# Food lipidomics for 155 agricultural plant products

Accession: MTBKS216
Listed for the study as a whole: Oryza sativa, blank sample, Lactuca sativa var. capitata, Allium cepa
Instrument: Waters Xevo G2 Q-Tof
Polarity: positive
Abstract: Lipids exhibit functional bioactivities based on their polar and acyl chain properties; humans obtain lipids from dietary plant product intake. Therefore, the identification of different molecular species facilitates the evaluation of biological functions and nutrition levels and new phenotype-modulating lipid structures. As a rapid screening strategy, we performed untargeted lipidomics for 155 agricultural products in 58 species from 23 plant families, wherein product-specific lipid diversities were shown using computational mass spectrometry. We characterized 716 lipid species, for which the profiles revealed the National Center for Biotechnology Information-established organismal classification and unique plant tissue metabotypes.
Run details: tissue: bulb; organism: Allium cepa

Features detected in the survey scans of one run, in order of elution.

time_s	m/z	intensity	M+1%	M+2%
328	643.535	3.1e2	-	-
328	870.605	3.0e2	-	-
328	846.618	5.3e2	-	-
328	279.161	4.2e2	-	-
328	712.488	9.0e2	-	-
328	844.626	1.0e3	-	-
328	1025.748	6.9e2	-	-
328	599.496	6.8e2	-	-
328	880.606	6.3e2	-	-
328	786.596	6.0e2	-	-
328	712.465	3.1e2	-	-
329	339.292	4.8e2	-	-
329	1005.746	4.7e2	-	-
329	788.618	3.9e2	-	-
329	847.638	3.5e2	-	-
329	858.708	8.4e2	39	-
329	149.926	5.2e2	-	-
329	761.592	4.8e2	-	-
330	786.611	7.4e2	-	-
330	1060.808	7.1e2	-	-
330	803.626	6.1e2	-	-
330	826.626	5.2e2	-	-
330	392.292	4.8e2	-	-
330	1110.663	3.4e2	-	-
330	1075.815	3.3e2	-	-
330	894.546	3.3e2	-	-
330	860.621	3.1e2	-	-
330	822.609	7.7e2	-	-
330	716.518	3.6e2	-	-
330	846.606	8.7e2	-	-
330	689.489	7.3e2	-	-
330	1032.788	3.4e2	-	-
331	812.618	5.0e2	-	-
331	830.649	4.3e2	-	-
331	1037.701	7.6e2	-	-
331	786.582	5.0e2	76	-
331	859.703	4.6e2	-	-
331	1038.724	4.0e2	-	-
331	652.597	3.5e2	-	-
331	712.500	3.2e2	-	-
